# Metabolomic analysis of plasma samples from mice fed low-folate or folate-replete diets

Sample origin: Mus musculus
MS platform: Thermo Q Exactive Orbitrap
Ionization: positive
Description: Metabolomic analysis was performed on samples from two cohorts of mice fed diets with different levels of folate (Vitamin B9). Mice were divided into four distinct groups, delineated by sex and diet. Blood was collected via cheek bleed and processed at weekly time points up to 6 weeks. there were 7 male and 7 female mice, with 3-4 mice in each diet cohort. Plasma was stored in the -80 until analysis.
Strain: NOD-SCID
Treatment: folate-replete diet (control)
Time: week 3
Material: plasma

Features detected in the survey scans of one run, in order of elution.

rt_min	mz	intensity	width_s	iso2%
7.24	834.716	7.0e5	31	-
7.24	927.684	6.4e5	13	-
7.24	893.004	4.3e5	14	-
7.24	273.041	4.1e5	13	-
7.24	892.860	3.3e5	18	-
7.24	926.906	3.0e5	13	-
7.24	893.146	2.7e5	11	-
7.24	524.216	1.3e5	8	-
7.24	96.068	1.1e5	15	-
7.24	362.138	7.7e4	14	-
7.26	927.017	7.3e5	18	-
7.26	159.113	3.1e5	15	-
7.26	118.051	2.4e5	12	-
7.26	926.794	2.0e5	23	-
7.26	252.087	1.5e5	15	-
7.26	929.682	1.4e5	10	-
7.26	192.074	1.3e5	21	-
7.28	927.462	9.5e5	26	-
7.28	834.416	6.3e5	11	-
7.28	162.050	6.1e5	14	-
7.28	834.315	3.2e5	10	-
7.28	76.088	1.6e5	14	-
7.28	207.063	1.3e5	12	-
7.28	249.127	1.1e5	6	-
7.28	125.084	1.0e5	13	-
7.28	270.148	9.3e4	11	-
7.28	99.055	8.4e4	14	-
7.28	314.160	8.0e4	8	-
7.30	227.139	5.6e5	13	-
7.30	893.289	3.5e5	17	-
7.30	304.175	1.8e5	21	-
7.30	175.090	1.2e5	39	-
7.30	228.232	8.6e4	10	-
7.32	88.076	7.6e5	34	-
7.32	187.108	2.9e5	27	-
7.32	277.089	1.7e5	10	-
7.32	158.045	1.6e5	6	-
7.32	197.053	1.2e5	8	-
7.32	982.036	1.1e5	10	-
7.32	147.047	8.7e4	6	-
7.34	927.573	7.9e5	17	-
7.34	284.099	7.9e5	14	-
7.34	306.081	7.6e5	15	-
7.34	322.054	2.9e5	15	-
7.34	396.915	1.2e5	15	-
7.36	175.071	2.4e5	10	-
7.36	893.432	1.6e5	12	-
7.36	107.607	1.1e5	14	-
7.36	400.887	9.1e4	14	-
7.38	127.050	2.9e5	13	-
7.38	794.390	1.9e5	10	-
7.38	967.141	1.8e5	14	-
7.38	792.478	1.6e5	11	-
7.38	315.082	1.3e5	12	-
7.40	973.246	1.4e5	15	-
7.40	794.481	1.1e5	5	-
7.42	834.615	8.3e5	29	-
7.42	871.926	5.5e5	10	-
7.42	155.010	3.4e5	14	-
7.42	871.422	2.2e5	6	-
7.42	794.117	1.8e5	14	-
7.42	120.102	1.3e5	11	-
7.42	144.102	1.3e5	33	-
7.42	783.631	1.1e5	12	-
7.42	783.506	1.1e5	8	-
7.42	173.117	7.8e4	12	-
7.44	116.065	9.8e5	6	-
7.44	116.064	4.7e5	8	-
7.44	332.145	2.2e5	15	-
7.44	136.062	1.4e5	25	-
7.44	107.644	1.1e5	8	-
7.44	107.594	1.1e5	24	-
7.46	871.626	7.0e5	5	-
7.46	157.097	4.2e5	13	-
7.46	971.473	4.0e5	4	-
7.46	116.077	2.8e5	14	-
7.46	221.017	2.6e5	14	-
7.46	731.239	2.6e5	14	-
7.46	962.360	2.4e5	12	-
7.46	958.686	1.6e5	7	-
7.46	154.027	1.3e5	8	-
7.48	121.087	4.0e5	12	-
7.48	154.044	1.7e5	8	-
7.48	297.080	1.6e5	7	-
7.48	246.095	1.5e5	11	-
7.48	981.814	1.5e5	10	-
7.48	416.028	1.3e5	33	-
7.48	219.196	1.3e5	30	-
7.48	203.139	1.2e5	10	-
7.48	758.831	1.0e5	18	-
7.48	981.256	9.7e4	18	-
7.50	219.019	6.2e5	13	-
7.50	138.053	5.6e5	11	-
7.50	194.048	3.4e5	13	-
7.50	371.122	2.7e5	12	-
7.50	197.129	2.7e5	51	-
7.50	231.134	2.2e5	11	-
7.50	225.033	2.2e5	10	-
7.50	219.174	1.2e5	76	-
7.50	107.817	1.2e5	11	-
7.50	234.918	9.7e4	11	-
7.50	107.631	8.5e4	21	-
7.52	160.035	8.9e5	11	-
7.52	333.172	3.0e5	17	-
7.52	960.578	2.9e5	17	-
7.52	166.048	2.8e5	11	-
7.52	967.250	2.6e5	12	-
7.52	964.028	2.5e5	18	-
7.52	278.123	2.2e5	19	-
7.52	981.367	2.1e5	13	-
7.52	74.072	1.6e5	7	-
7.52	107.607	1.6e5	28	-
7.52	237.196	1.5e5	46	-
7.52	371.315	1.1e5	8	-
7.52	158.092	8.7e4	8	-
7.52	205.003	7.9e4	12	-
7.54	117.068	7.4e5	13	-
7.54	160.097	7.3e5	14	-
7.54	871.525	5.4e5	12	-
7.54	224.113	4.4e5	17	-
7.54	498.281	2.7e5	15	-
7.54	981.591	2.5e5	6	-
7.54	956.468	2.4e5	11	-
7.54	116.056	2.3e5	10	-
7.54	960.805	2.3e5	6	-
7.54	963.803	2.1e5	6	-
7.54	217.118	2.0e5	24	-
7.54	872.325	1.7e5	6	-
7.54	163.111	1.6e5	10	-
7.54	420.331	9.1e4	8	-
7.56	241.154	4.2e5	18	-
7.56	143.082	3.1e5	11	-
7.56	981.481	1.9e5	11	-
7.56	227.079	1.6e5	8	-
7.56	107.595	1.6e5	25	-
7.58	217.155	4.8e5	14	-
7.58	966.804	2.6e5	21	-
7.58	956.362	1.7e5	7	-
7.58	960.355	1.5e5	7	-
7.60	871.826	9.3e5	18	-
7.60	871.625	7.2e5	24	-
7.60	792.843	2.2e5	6	-
7.60	107.620	2.1e5	43	-
7.60	969.583	1.9e5	26	-
7.60	141.066	1.9e5	20	-
7.60	783.883	8.7e4	12	-
7.60	107.657	8.6e4	7	-
7.62	871.926	7.8e5	14	-
7.62	211.105	4.7e5	11	-
7.62	126.091	3.1e5	11	-
7.62	393.290	1.3e5	12	-
7.62	200.128	1.0e5	10	-
7.62	143.118	1.0e5	9	-
7.62	762.590	1.0e5	20	-
7.64	966.360	2.0e5	15	-
7.64	258.145	1.7e5	24	-
7.64	434.038	1.4e5	17	-
7.64	190.050	1.2e5	14	-
7.64	107.805	1.1e5	7	-
7.66	184.085	2.8e5	13	-
7.66	182.072	2.7e5	12	-
7.66	107.607	2.0e5	29	-
7.66	107.632	1.9e5	19	-
7.66	437.133	1.8e5	15	-
7.66	853.516	1.4e5	8	-
7.68	72.081	4.7e5	17	-
7.68	182.089	3.4e5	8	-
7.68	960.246	3.1e5	9	-
7.68	926.904	2.8e5	6	-
7.68	966.580	2.7e5	12	-
7.68	260.059	2.0e5	12	-
7.68	892.717	1.9e5	23	-
7.68	136.080	1.8e5	7	-
7.68	182.015	1.8e5	13	-
7.68	175.058	1.7e5	9	-
7.68	171.089	1.6e5	19	-
7.68	107.830	1.5e5	11	-
7.68	107.644	1.3e5	14	-
7.68	113.035	1.3e5	11	-
7.68	77.038	1.2e5	12	-
7.70	969.251	8.1e5	32	-
7.70	236.073	5.6e5	61	-
7.70	121.065	5.0e5	15	-
7.70	872.324	4.6e5	4	-
7.70	219.134	4.3e5	11	-
7.70	966.693	3.7e5	24	-
7.70	182.073	3.5e5	13	-
7.70	963.691	3.2e5	21	-
7.70	963.915	2.4e5	19	-
7.70	212.081	2.1e5	18	-
7.70	223.108	1.9e5	17	-
7.70	136.070	1.9e5	8	-
7.70	961.688	1.7e5	11	-
7.70	129.064	1.4e5	15	-
7.70	193.095	1.3e5	19	-
7.70	164.071	1.1e5	9	-
7.72	971.140	7.2e5	39	-
7.72	204.063	5.7e5	11	-
7.72	173.081	4.9e5	15	-
7.72	137.060	4.7e5	13	-
